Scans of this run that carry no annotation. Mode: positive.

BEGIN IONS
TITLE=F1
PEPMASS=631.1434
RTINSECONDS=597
117.0955 77
157.1262 40
175.1367 77
233.1785 41
313.2025 36
388.2444 35
389.2529 92
405.2458 44
409.2726 39
417.2664 39
446.2866 42
447.2941 100
463.2879 44
475.3079 36
505.3379 77
563.3787 74
579.3706 50
621.4189 71
END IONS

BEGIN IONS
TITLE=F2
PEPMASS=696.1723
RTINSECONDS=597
87.0499 32
99.0851 44
115.0794 43
117.0955 100
133.0903 44
157.1269 47
175.1364 65
233.1777 52
391.2328 28
419.2610 29
463.2893 34
477.3054 29
535.3459 35
593.3854 40
651.4312 30
692.7959 36
693.1288 62
693.4598 33
END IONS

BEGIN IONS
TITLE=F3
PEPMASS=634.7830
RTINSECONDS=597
117.0955 71
175.1370 53
313.2032 35
380.2474 31
389.2527 84
405.2482 47
409.2723 41
417.2668 36
446.2859 40
447.2956 100
463.2882 44
475.3071 33
504.3281 40
505.3364 94
521.3309 32
563.3785 68
579.3737 35
621.4179 58
END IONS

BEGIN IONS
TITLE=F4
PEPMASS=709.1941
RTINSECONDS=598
87.0487 28
99.0846 46
115.0797 32
117.0959 88
133.0899 42
157.1254 42
175.1371 69
177.1180 27
233.1784 39
389.2493 42
447.2905 59
505.3316 50
563.3737 42
621.4146 44
679.4596 35
706.7988 72
707.1349 100
707.4689 81
END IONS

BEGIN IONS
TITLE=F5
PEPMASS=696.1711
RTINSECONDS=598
87.0490 35
99.0852 43
115.0801 41
117.0954 100
133.0908 49
157.1256 46
175.1368 71
233.1801 49
389.2518 34
433.2787 29
447.2931 41
477.3037 36
505.3358 43
593.3882 32
679.4617 30
681.4419 29
692.7964 42
693.1290 43
END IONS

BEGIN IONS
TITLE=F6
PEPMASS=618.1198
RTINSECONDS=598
99.0863 29
117.0955 84
157.1272 32
175.1377 61
331.2116 28
361.2218 44
389.2537 88
395.2546 37
419.2638 58
424.2738 35
447.2946 100
453.2949 33
477.3041 52
482.3186 32
505.3360 100
535.3453 45
563.3781 73
593.3856 53
END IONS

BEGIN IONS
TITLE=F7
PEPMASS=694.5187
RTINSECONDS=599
99.0856 47
115.0794 39
117.0956 100
133.0907 41
157.1265 41
175.1370 82
177.1166 40
233.1772 46
389.2550 36
447.2932 51
505.3360 44
549.3612 31
563.3771 32
621.4188 45
679.4589 41
692.1255 63
692.4579 66
692.7947 59
END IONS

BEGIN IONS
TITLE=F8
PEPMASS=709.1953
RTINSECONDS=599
99.0858 27
117.0955 71
133.0907 28
157.1263 37
175.1366 65
233.1782 30
349.1867 32
389.2481 41
447.2893 62
505.3310 52
563.3735 47
621.4190 51
639.3969 29
679.4609 49
697.4382 36
706.8010 82
707.1349 100
707.4667 74
END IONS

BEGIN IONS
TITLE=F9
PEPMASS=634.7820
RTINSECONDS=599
117.0956 53
175.1376 41
347.2063 35
371.2440 29
380.2468 35
388.2471 37
389.2534 68
405.2474 46
417.2667 43
446.2876 52
447.2959 100
463.2878 32
475.3088 52
505.3372 74
521.3294 32
563.3762 59
579.3708 35
621.4175 61
END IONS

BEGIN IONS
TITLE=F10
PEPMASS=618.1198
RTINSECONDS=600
99.0859 31
117.0958 85
157.1263 34
175.1370 57
313.2018 32
361.2209 41
389.2540 100
395.2555 32
419.2637 57
424.2754 35
447.2945 98
453.2935 44
477.3049 59
482.3182 33
505.3363 96
535.3461 47
563.3794 64
593.3880 54
END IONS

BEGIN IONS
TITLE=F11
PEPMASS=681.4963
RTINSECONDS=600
99.0865 34
115.0800 39
117.0961 100
133.0903 41
157.1265 49
175.1372 80
233.1794 54
389.2528 40
405.2460 33
419.2651 33
447.2941 52
505.3344 45
563.3746 39
593.3909 32
637.4161 32
651.4307 34
678.4543 40
679.4578 60
END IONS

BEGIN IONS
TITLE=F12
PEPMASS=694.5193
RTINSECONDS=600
99.0858 34
115.0799 39
117.0957 100
133.0906 41
157.1266 50
175.1370 81
233.1789 46
389.2533 49
425.2629 32
447.2944 59
505.3350 68
563.3783 52
621.4208 51
653.4082 36
679.4598 45
692.1220 67
692.4608 87
692.7919 68
END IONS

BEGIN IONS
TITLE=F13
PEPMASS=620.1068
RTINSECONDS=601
117.0956 79
175.1375 47
233.1793 35
313.2018 37
331.2115 45
389.2542 83
395.2549 58
409.2700 34
419.2638 61
424.2761 52
447.2954 100
453.2952 45
477.3062 45
482.3160 52
505.3374 87
535.3485 41
563.3784 73
593.3893 58
END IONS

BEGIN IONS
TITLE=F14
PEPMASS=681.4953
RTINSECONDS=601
87.0494 30
99.0853 46
115.0800 39
117.0955 100
133.0905 37
157.1257 34
175.1367 74
233.1779 38
377.2170 30
389.2527 50
447.2936 56
461.2910 28
505.3359 60
563.3773 50
609.3852 27
621.4206 40
667.4246 32
679.4611 58
END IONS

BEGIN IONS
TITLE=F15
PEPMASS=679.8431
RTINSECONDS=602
99.0852 32
115.0803 41
117.0958 100
133.0904 43
157.1270 38
175.1373 70
233.1781 39
389.2532 42
447.2952 67
461.2928 34
490.3155 31
505.3389 54
563.3784 51
621.4215 45
667.4310 33
677.4494 55
677.7854 56
678.1190 44
END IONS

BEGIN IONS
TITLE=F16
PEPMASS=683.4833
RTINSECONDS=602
99.0864 43
117.0956 94
133.0903 51
157.1271 48
175.1366 82
389.2546 85
403.2527 58
432.2724 56
433.2781 48
447.2939 100
461.2927 58
490.3149 58
505.3344 97
563.3755 70
609.3826 47
621.4186 78
667.4253 50
679.4598 72
END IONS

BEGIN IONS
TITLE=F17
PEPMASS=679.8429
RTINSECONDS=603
99.0855 29
117.0957 78
175.1370 65
233.1780 35
377.2176 30
389.2539 50
403.2534 31
435.2579 31
447.2945 64
461.2940 31
505.3352 58
563.3778 51
609.3845 30
621.4208 49
667.4279 35
677.4489 100
677.7835 86
678.1198 62
END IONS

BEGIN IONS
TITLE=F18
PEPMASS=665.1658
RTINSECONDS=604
87.0494 38
99.0851 45
115.0797 37
117.0955 100
133.0908 34
157.1262 46
175.1365 78
233.1779 52
389.2538 65
391.2345 35
447.2953 77
449.2761 35
505.3359 82
563.3787 58
621.4201 52
623.3991 38
663.1070 39
663.4460 66
END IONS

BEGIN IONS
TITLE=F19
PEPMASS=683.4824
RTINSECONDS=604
117.0958 79
175.1371 58
313.2019 42
380.2480 39
389.2545 77
403.2512 48
409.2722 37
432.2716 53
438.2877 40
447.2958 100
461.2939 58
490.3143 52
505.3377 78
519.3365 44
563.3771 61
621.4175 59
667.4249 55
679.4616 61
END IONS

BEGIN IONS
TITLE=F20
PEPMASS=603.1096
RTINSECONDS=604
117.0966 68
157.1264 32
175.1367 47
186.1288 34
233.1789 31
313.2010 32
375.2381 50
389.2535 73
402.2636 43
431.2836 43
433.2797 67
447.2939 100
460.3044 45
489.3238 38
491.3228 41
505.3365 90
549.3624 54
563.3776 81
END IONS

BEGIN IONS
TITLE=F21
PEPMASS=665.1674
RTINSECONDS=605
115.0800 38
117.0954 100
157.1263 39
175.1368 70
233.1788 38
389.2527 68
391.2323 40
439.2815 38
447.2947 88
449.2742 47
505.3357 76
563.3779 65
565.3599 38
621.4218 57
623.3998 45
662.7737 52
663.1069 63
663.4471 59
END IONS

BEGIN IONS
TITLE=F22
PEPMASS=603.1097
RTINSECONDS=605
117.0956 92
175.1358 56
313.2017 38
331.2127 46
375.2382 49
389.2538 100
402.2609 48
409.2699 41
431.2796 41
433.2791 80
438.2915 37
447.2957 100
460.3042 40
489.3240 39
491.3205 74
505.3358 98
549.3621 62
563.3778 60
END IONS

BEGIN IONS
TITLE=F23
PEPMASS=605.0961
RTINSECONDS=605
117.0958 67
175.1372 53
313.2011 36
331.2129 32
373.2412 36
375.2395 54
389.2532 85
431.2817 58
433.2799 61
438.2912 41
447.2946 100
460.2998 42
467.3081 30
489.3226 36
491.3191 57
505.3369 84
549.3608 58
563.3798 77
END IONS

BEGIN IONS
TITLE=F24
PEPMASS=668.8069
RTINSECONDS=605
99.0857 42
117.0958 84
175.1372 48
233.1784 38
389.2542 81
391.2336 46
409.2677 48
410.2622 54
439.2808 60
447.2950 100
449.2744 38
468.3011 48
497.3233 45
505.3357 78
526.3444 36
563.3778 62
621.4213 71
623.4003 42
END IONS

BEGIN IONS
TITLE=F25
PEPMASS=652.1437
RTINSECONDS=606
87.0495 37
99.0856 49
115.0806 42
117.0956 100
157.1262 59
175.1373 91
233.1788 51
389.2515 77
405.2487 44
446.2875 38
447.2942 91
463.2887 53
505.3370 82
521.3312 40
563.3782 71
579.3738 44
621.4210 58
637.4139 48
END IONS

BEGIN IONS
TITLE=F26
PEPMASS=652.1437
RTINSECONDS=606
99.0863 39
117.0953 100
133.0902 31
157.1265 39
175.1364 57
233.1781 35
388.2466 32
389.2530 62
405.2483 42
446.2867 35
447.2943 84
463.2889 44
505.3354 76
521.3301 34
563.3746 57
579.3699 37
621.4171 58
637.4124 42
END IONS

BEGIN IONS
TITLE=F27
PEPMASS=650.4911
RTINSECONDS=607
115.0801 39
117.0951 100
157.1259 47
175.1364 69
233.1771 45
331.2100 40
389.2533 68
405.2456 49
409.2682 34
447.2935 84
463.2897 42
475.3068 36
505.3343 76
521.3300 39
563.3743 75
579.3708 43
621.4199 65
637.4137 48
END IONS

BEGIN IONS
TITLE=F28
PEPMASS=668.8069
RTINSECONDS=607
117.0954 77
175.1368 55
233.1778 39
381.2380 39
389.2521 85
391.2318 45
410.2589 56
438.2889 45
439.2813 68
447.2944 100
449.2732 43
468.2991 61
497.3217 52
505.3354 87
526.3415 39
563.3780 81
621.4195 68
623.3976 43
END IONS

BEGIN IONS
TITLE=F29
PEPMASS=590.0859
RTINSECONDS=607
117.0951 43
175.1364 33
313.1994 33
331.2096 30
380.2485 33
389.2522 79
409.2706 42
438.2921 35
447.2947 100
448.2985 24
467.3115 37
496.3312 23
505.3360 84
525.3506 23
563.3777 82
564.3806 26
587.5496 39
588.5534 23
END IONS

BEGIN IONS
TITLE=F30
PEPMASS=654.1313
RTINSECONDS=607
117.0952 88
175.1369 49
388.2448 43
389.2520 89
405.2454 54
409.2696 53
417.2666 54
438.2898 43
446.2875 69
447.2937 100
463.2903 43
475.3088 60
504.3257 48
505.3350 90
563.3751 79
579.3739 43
621.4183 77
637.4127 46
END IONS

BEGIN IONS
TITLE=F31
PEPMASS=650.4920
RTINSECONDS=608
99.0852 36
117.0951 100
157.1255 43
175.1361 76
233.1779 38
389.2513 78
405.2474 58
417.2655 36
446.2865 43
447.2933 95
463.2892 49
475.3081 35
505.3346 87
521.3287 41
563.3761 77
579.3713 45
621.4195 70
637.4119 49
END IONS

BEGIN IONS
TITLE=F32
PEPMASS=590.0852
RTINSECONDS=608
117.0958 44
175.1370 30
313.2017 32
331.2120 34
371.2431 22
380.2477 42
389.2524 74
409.2711 39
429.2828 19
438.2910 42
447.2930 100
448.2982 25
467.3124 32
496.3301 23
505.3345 66
563.3755 72
564.3785 21
587.5494 23
END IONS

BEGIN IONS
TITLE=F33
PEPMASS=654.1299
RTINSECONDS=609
117.0956 79
175.1367 58
388.2446 47
389.2527 78
405.2482 49
409.2688 47
417.2649 60
438.2900 43
446.2854 60
447.2952 100
475.3061 59
504.3278 43
505.3344 93
521.3304 42
563.3760 74
579.3740 45
621.4194 65
637.4134 59
END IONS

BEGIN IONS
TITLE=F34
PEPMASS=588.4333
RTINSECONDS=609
117.0952 49
175.1371 38
186.1276 22
313.1989 31
331.2112 31
380.2480 38
389.2531 88
409.2675 50
438.2915 59
438.7919 22
447.2945 100
448.2988 29
467.3114 34
496.3303 35
505.3350 76
506.3390 23
563.3784 75
564.3813 23
END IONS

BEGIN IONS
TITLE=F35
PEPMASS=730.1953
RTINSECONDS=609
87.0493 25
99.0856 40
115.0797 40
117.0954 100
133.0897 33
157.1264 49
175.1367 76
177.1162 24
233.1785 43
389.2514 35
447.2920 58
505.3314 52
563.3747 37
621.4129 33
679.4604 36
726.4786 36
726.8152 40
727.1510 28
END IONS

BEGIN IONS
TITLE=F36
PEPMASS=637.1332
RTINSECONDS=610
99.0848 41
117.0957 92
157.1257 34
175.1365 77
233.1776 35
361.2220 46
389.2531 77
395.2549 35
419.2635 67
424.2744 37
447.2947 100
453.2965 37
477.3047 56
505.3356 94
535.3456 49
563.3770 73
593.3890 49
621.4199 63
END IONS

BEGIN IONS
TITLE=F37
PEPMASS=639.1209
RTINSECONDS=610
117.0956 86
175.1364 53
361.2239 41
371.2429 34
389.2537 82
395.2528 41
419.2631 58
424.2726 46
438.2889 35
447.2946 100
453.2983 43
477.3032 47
482.3152 38
505.3365 72
535.3445 48
563.3771 62
593.3889 44
621.4216 65
END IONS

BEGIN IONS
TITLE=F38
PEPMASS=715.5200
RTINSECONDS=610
87.0494 24
89.0647 25
99.0850 41
115.0802 40
117.0961 100
133.0903 46
157.1261 46
175.1374 78
233.1779 45
389.2537 37
447.2945 38
505.3373 41
563.3736 33
621.4171 33
679.4569 25
711.4581 25
712.1419 34
712.4697 42
END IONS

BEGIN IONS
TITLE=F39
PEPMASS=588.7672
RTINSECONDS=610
117.0959 50
175.1378 31
313.2014 29
331.2095 42
351.2280 33
371.2447 30
380.2482 33
389.2531 80
409.2691 37
409.7733 28
438.2914 40
447.2953 100
448.2964 26
467.3118 31
467.8147 25
505.3366 99
563.3774 81
564.3815 26
END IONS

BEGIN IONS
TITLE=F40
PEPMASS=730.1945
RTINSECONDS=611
99.0853 36
115.0806 33
117.0956 100
133.0903 34
157.1248 30
175.1369 70
233.1785 44
389.2498 45
447.2897 65
505.3305 74
563.3690 47
621.4150 62
639.3913 30
679.4623 51
697.4370 40
726.4843 37
726.8162 47
727.1489 31
END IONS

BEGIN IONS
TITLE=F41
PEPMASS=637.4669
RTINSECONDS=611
99.0852 33
117.0958 80
157.1264 35
175.1367 60
361.2199 46
389.2524 74
395.2555 36
419.2638 70
424.2737 46
447.2946 100
453.2940 43
477.3057 50
482.3156 35
505.3355 73
535.3469 52
563.3785 73
593.3888 56
621.4223 64
END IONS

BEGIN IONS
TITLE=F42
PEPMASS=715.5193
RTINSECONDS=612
99.0851 60
115.0800 54
117.0956 100
133.0894 49
157.1262 49
175.1367 77
233.1778 54
363.2011 30
389.2541 55
447.2941 60
483.3052 34
505.3357 56
563.3766 54
621.4194 49
679.4614 45
711.4525 39
712.1386 43
712.4700 46
END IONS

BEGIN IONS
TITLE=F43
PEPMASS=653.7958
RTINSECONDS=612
117.0962 53
133.0899 34
175.1363 36
388.2457 32
389.2526 74
405.2478 47
409.2699 41
417.2674 38
438.2908 33
446.2870 44
447.2947 100
475.3088 41
505.3365 72
521.3321 34
563.3762 58
579.3710 40
621.4180 67
637.4130 32
END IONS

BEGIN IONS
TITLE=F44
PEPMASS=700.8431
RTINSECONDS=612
99.0851 44
115.0796 37
117.0957 100
133.0903 44
157.1266 45
175.1369 83
233.1770 52
389.2534 44
447.2928 49
490.3155 32
505.3361 49
549.3608 31
563.3784 47
621.4183 37
651.4306 33
679.4617 36
697.4671 43
697.8027 49
END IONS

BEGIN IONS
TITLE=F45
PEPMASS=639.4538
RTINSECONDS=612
117.0963 70
175.1363 50
361.2215 48
389.2527 81
395.2530 49
409.2696 40
419.2621 62
424.2754 57
438.2890 43
447.2946 100
453.2950 59
477.3063 46
482.3165 42
505.3347 78
535.3455 38
563.3774 69
593.3881 46
621.4199 75
END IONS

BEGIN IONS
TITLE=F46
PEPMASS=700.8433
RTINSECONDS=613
87.0493 28
99.0860 42
115.0805 39
117.0957 100
133.0901 37
157.1268 50
175.1366 68
233.1781 45
389.2548 35
432.2740 28
447.2950 51
505.3365 55
563.3793 39
621.4191 43
667.4266 30
679.4621 40
697.4666 33
697.7992 38
END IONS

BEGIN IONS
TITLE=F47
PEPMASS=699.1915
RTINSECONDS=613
87.0495 31
99.0856 39
117.0959 100
133.0896 34
157.1263 48
175.1373 76
233.1781 47
389.2532 37
447.2946 65
461.2934 33
490.3156 39
505.3363 53
563.3787 45
621.4212 44
679.4590 41
696.7958 68
697.1298 76
697.4659 60
END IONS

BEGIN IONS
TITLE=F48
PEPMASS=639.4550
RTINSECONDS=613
117.0957 70
175.1373 53
361.2236 50
380.2494 37
389.2547 88
395.2548 54
409.2694 39
419.2630 65
424.2759 53
447.2951 100
453.2959 56
477.3035 49
482.3193 43
505.3366 88
535.3453 47
563.3769 67
593.3906 52
621.4187 72
END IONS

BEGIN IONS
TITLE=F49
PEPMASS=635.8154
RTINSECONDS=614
115.0806 40
117.0958 97
175.1366 70
233.1785 45
361.2234 42
389.2526 83
419.2637 62
424.2739 53
438.2900 39
447.2955 100
453.2968 46
477.3073 60
482.3181 43
505.3357 90
535.3471 54
563.3783 77
593.3864 60
621.4216 72
END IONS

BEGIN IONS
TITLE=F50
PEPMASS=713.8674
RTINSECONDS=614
99.0860 27
115.0806 28
117.0956 72
157.1259 33
175.1376 56
233.1777 33
363.2027 29
389.2537 40
409.2688 29
447.2954 56
505.3385 56
512.3290 27
563.3799 41
621.4222 46
679.4589 45
711.4694 100
711.8046 92
712.1396 55
END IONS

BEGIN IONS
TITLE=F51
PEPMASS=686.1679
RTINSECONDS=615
99.0859 40
115.0801 41
117.0961 100
157.1261 41
175.1372 69
233.1779 41
389.2529 46
391.2310 39
447.2947 50
505.3374 50
563.3764 47
621.4183 41
623.3987 35
651.4289 34
679.4623 40
681.4417 37
682.7926 34
683.1246 36
END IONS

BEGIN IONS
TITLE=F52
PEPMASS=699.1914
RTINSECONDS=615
99.0853 34
117.0957 77
133.0901 38
157.1259 41
175.1367 71
233.1779 44
389.2534 60
435.2579 36
447.2937 65
490.3157 38
505.3371 57
563.3763 50
621.4182 44
667.4249 36
679.4606 51
696.7967 98
697.1308 100
697.4654 64
END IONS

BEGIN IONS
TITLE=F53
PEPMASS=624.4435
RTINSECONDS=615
117.0954 68
175.1375 50
375.2382 59
389.2531 90
402.2620 55
431.2819 52
433.2806 59
438.2917 47
447.2943 100
460.3040 60
489.3232 41
491.3213 66
505.3342 84
549.3621 50
563.3781 78
607.4024 71
621.4215 95
622.0278 49
END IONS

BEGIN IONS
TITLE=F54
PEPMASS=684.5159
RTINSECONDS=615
99.0852 39
115.0803 45
117.0958 100
157.1261 53
175.1373 82
233.1786 44
389.2537 60
439.2812 37
447.2942 80
505.3361 72
563.3776 55
565.3595 39
621.4193 48
679.4600 54
681.4421 52
682.1212 46
682.4520 86
682.7906 58
END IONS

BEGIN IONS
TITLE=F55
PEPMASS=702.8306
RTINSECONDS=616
117.0959 90
175.1370 53
374.2314 49
377.2174 47
380.2490 46
389.2542 75
403.2501 57
432.2750 51
438.2904 42
447.2948 100
461.2925 56
490.3137 60
505.3348 73
519.3371 47
563.3788 71
621.4225 75
667.4252 44
679.4628 74
END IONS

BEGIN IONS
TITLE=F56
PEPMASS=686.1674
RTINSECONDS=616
99.0852 39
115.0797 37
117.0955 100
157.1254 35
175.1371 62
233.1780 35
389.2528 52
439.2821 36
447.2934 68
449.2726 35
497.3204 35
505.3354 58
507.3144 33
563.3759 52
621.4196 56
623.3986 38
679.4603 53
681.4368 41
END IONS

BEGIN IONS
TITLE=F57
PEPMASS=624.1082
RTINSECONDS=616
117.0952 71
175.1365 53
375.2370 53
380.2479 41
389.2523 80
402.2615 45
431.2820 58
433.2788 71
438.2899 40
447.2932 100
460.3016 42
491.3197 66
505.3347 87
549.3621 59
563.3770 69
607.4022 73
621.4195 92
622.0273 46
END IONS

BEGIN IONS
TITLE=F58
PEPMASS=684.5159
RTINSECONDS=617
117.0956 84
157.1258 46
175.1367 66
233.1780 46
389.2525 66
391.2310 39
439.2795 39
447.2939 81
449.2750 39
468.3006 39
505.3347 69
563.3773 74
621.4195 51
679.4584 60
681.4402 53
682.1196 62
682.4517 100
682.7908 63
END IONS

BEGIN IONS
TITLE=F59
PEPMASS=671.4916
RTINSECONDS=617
115.0802 43
117.0958 100
157.1262 38
175.1368 77
233.1783 45
389.2517 57
405.2466 42
417.2648 33
446.2869 36
447.2941 69
463.2898 45
505.3365 69
521.3297 36
563.3778 52
579.3705 42
621.4182 51
637.4134 40
668.4520 42
END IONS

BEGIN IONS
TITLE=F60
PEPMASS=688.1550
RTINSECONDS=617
117.0951 94
175.1370 58
380.2489 46
389.2527 78
391.2328 46
409.2682 52
410.2603 59
438.2898 48
439.2808 56
447.2945 100
468.3002 63
497.3206 47
505.3342 67
563.3772 83
621.4179 70
623.3976 49
679.4603 71
681.4404 52
END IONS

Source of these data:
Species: Mus musculus
MS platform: impact
Material: feces
Time: day 90 post-infection
Health: Chagas disease (infected)
Treatment: Trypanosoma cruzi infection (CL+Luc)
Infection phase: post
Latitude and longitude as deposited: 32.84 N, 117.26 W
Method: LC-MS C18 positive ESI, maXis Impact
Extract: 50% methanol
